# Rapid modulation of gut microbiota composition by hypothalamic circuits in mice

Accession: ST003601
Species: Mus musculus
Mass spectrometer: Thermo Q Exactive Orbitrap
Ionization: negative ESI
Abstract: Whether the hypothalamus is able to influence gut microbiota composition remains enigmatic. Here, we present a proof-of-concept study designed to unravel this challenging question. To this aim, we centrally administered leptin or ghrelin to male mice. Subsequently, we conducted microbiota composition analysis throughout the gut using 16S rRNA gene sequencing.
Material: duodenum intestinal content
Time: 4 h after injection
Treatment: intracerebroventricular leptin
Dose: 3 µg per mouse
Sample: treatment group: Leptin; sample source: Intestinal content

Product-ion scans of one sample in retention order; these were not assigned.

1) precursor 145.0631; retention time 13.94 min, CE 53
pk 134.3640 917
pk 118.6467 999
pk 91.8469 744
pk 53.5579 832

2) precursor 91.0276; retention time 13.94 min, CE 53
pk 85.7397 803
pk 68.7242 720
pk 63.9705 696
pk 60.3489 732
pk 55.5830 791
pk 55.4063 999
pk 53.6965 662
pk 50.9710 776

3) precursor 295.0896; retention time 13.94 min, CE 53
pk 204.0011 154
pk 74.0633 157
pk 73.0410 232
pk 61.9883 999

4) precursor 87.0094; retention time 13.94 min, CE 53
pk 87.0095 999
pk 69.8378 577
pk 60.6405 684
pk 60.0869 605
pk 57.0067 551
pk 56.3029 521
pk 54.4420 619
pk 52.7431 569

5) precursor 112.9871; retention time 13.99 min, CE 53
pk 112.9872 37
pk 68.9958 999

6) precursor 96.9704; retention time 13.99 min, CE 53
pk 96.9708 90
pk 79.9577 98
pk 78.9595 999

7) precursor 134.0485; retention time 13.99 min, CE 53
pk 134.0488 999
pk 116.0084 282
pk 107.0374 426
pk 91.0701 230

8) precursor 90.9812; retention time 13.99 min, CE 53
pk 73.8172 888
pk 73.2964 929
pk 70.5096 999
pk 68.7172 953
pk 52.0302 944

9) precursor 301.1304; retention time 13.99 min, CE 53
pk 207.7882 999
pk 91.9882 755
pk 81.0461 903
pk 69.0234 739

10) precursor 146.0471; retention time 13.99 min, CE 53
pk 146.0480 932
pk 113.9991 999
pk 102.0570 908
pk 91.9921 881
pk 87.9528 908

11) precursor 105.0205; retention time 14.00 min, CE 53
pk 105.0204 574
pk 91.9928 999
pk 59.0138 997
pk 54.0330 301

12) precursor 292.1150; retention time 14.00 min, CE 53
pk 202.0639 928
pk 198.2950 882
pk 105.0895 999
pk 98.2971 865
pk 85.5561 857
pk 74.8826 849
pk 59.2096 890
pk 50.3254 807

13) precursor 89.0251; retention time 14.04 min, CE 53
pk 89.0251 999
pk 83.3512 19
pk 79.1999 20
pk 77.3468 20
pk 71.0141 23
pk 70.1577 21
pk 65.2918 17
pk 58.7441 20
pk 53.6670 17
pk 52.1068 19

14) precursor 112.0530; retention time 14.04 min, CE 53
pk 112.0531 999
pk 98.9717 28
pk 91.9892 32
pk 60.8898 22

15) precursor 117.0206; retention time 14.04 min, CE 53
pk 117.0208 188
pk 91.9925 111
pk 73.0297 999
pk 66.9789 66

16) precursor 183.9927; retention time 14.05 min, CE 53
pk 121.8997 168
pk 113.9906 217
pk 112.9869 243
pk 110.8477 167
pk 91.9932 273
pk 69.9993 384
pk 68.9958 999
pk 55.8994 130

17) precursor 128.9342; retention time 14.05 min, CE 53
pk 91.9898 999
pk 84.9435 987

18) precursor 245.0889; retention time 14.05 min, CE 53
pk 165.4051 479
pk 139.4361 438
pk 118.8817 516
pk 94.7382 529
pk 91.9923 999
pk 71.9516 506
pk 66.3920 427
pk 57.2944 383
pk 51.5751 359

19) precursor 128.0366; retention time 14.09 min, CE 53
pk 128.0368 999
pk 109.3433 36
pk 103.3795 37
pk 96.2142 35
pk 95.4316 36
pk 91.9909 38
pk 81.5257 36
pk 76.5679 36
pk 73.3973 38
pk 69.4602 33
pk 55.6934 30

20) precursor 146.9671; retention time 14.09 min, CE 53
pk 61.9883 999

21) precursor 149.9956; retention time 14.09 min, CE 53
pk 149.9964 999
pk 106.4078 779
pk 91.9914 726
pk 68.1500 688
pk 53.6676 578

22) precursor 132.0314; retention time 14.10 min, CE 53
pk 113.2728 676
pk 112.5627 809
pk 91.9903 999
pk 75.5455 668
pk 75.4402 749
pk 59.3888 759
pk 55.9829 628
pk 50.1169 599

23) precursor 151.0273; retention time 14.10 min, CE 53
pk 151.0277 999
pk 111.1827 844
pk 108.0219 985
pk 101.6368 966
pk 86.2640 870
pk 83.7438 719
pk 67.9292 787
pk 59.7687 814

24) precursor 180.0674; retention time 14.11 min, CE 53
pk 120.8525 679
pk 91.9922 999
pk 76.0903 727
pk 57.0046 618

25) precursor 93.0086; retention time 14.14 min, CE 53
pk 93.0101 999
pk 66.5211 523
pk 65.0737 489

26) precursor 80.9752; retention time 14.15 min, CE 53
pk 75.6438 959
pk 73.3312 911
pk 70.2288 922
pk 60.2356 971
pk 59.8874 999
pk 56.6395 967

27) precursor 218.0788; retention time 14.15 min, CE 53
pk 210.2385 330
pk 188.0698 362
pk 91.9927 404
pk 83.0256 417
pk 73.0410 999
pk 61.9883 796
pk 61.0033 304

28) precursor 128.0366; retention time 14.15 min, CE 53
pk 119.9156 224
pk 108.0848 233
pk 91.9926 320
pk 84.9436 999
pk 72.0721 173
pk 61.0537 164

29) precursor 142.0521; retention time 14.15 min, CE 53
pk 90.1624 999
pk 65.6457 770

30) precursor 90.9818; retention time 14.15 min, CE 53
pk 84.8615 810
pk 71.0169 746
pk 58.3888 999
pk 54.6467 682
pk 50.2252 818

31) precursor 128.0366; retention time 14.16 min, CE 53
pk 91.9920 270
pk 66.9576 165
pk 61.9911 145
pk 61.9884 999
pk 57.9975 165

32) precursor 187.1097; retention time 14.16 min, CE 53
pk 91.9896 999
pk 86.7434 904
pk 78.3375 768
pk 67.8845 785
pk 64.0999 944
pk 63.9898 748
pk 56.5592 680

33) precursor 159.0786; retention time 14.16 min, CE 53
pk 134.4568 624
pk 91.9921 999
pk 75.3242 548
pk 73.7305 536
pk 55.4056 523
pk 54.1356 560
pk 53.7115 498

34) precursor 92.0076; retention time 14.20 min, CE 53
pk 90.0600 848
pk 88.6678 825
pk 86.6982 999
pk 53.8087 717

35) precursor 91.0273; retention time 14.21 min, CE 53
pk 87.0876 980
pk 83.4986 968
pk 72.0959 999
pk 65.3299 909
pk 59.2629 857
pk 59.1877 951
pk 53.7291 852

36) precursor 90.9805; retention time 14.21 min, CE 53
pk 77.4533 999
pk 64.4655 992
pk 51.4724 896

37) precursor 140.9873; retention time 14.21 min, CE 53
pk 111.0618 769
pk 91.9895 999
pk 74.9633 688
pk 74.8846 739

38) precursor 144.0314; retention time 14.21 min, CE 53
pk 118.0504 818
pk 91.9921 999
pk 66.0849 760
pk 58.0090 724

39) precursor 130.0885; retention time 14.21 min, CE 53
pk 130.0888 272
pk 88.0415 239
pk 62.9272 134
pk 61.9884 999

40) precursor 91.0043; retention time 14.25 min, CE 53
pk 63.0525 999
pk 59.1916 786
pk 58.8642 919
pk 54.6962 760
